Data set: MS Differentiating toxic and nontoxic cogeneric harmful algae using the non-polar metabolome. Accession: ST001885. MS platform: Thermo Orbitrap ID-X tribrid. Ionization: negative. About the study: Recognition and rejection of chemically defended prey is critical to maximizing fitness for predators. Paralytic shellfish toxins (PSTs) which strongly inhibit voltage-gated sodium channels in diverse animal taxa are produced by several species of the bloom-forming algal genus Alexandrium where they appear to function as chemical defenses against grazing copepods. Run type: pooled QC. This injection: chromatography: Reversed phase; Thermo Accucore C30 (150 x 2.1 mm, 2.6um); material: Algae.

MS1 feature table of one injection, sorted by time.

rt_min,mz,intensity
6.48,1262.020,2.2e5
6.48,613.504,1.8e5
6.48,947.663,1.8e5
6.48,647.635,1.5e5
6.48,967.689,1.4e5
6.48,481.463,1.4e5
6.48,745.708,1.3e5
6.48,467.448,1.2e5
6.48,691.661,1.2e5
6.48,750.518,1.2e5
6.48,969.524,1.1e5
6.48,943.688,1.1e5
6.48,939.694,1.1e5
6.48,710.594,5.3e5
6.48,751.515,4.3e5
6.48,248.961,3.9e5
6.48,1323.329,3.9e5
6.48,1321.330,3.3e5
6.48,953.529,2.8e5
6.48,755.539,2.6e5
6.48,973.679,2.3e5
6.48,609.557,2.2e5
6.48,990.491,2.2e5
6.48,629.491,2.0e5
6.48,743.677,1.7e5
6.48,985.699,1.4e5
6.48,749.703,1.4e5
6.48,747.724,1.3e5
6.48,763.719,1.3e5
6.48,1059.716,1.2e5
6.48,1003.713,1.1e5
6.48,551.542,1.1e5
6.48,826.665,1.1e5
6.49,925.693,5.4e5
6.49,705.677,5.2e5
6.49,293.176,4.2e5
6.49,1262.037,4.1e5
6.49,1288.036,3.6e5
6.49,1062.065,2.5e5
6.49,869.688,2.5e5
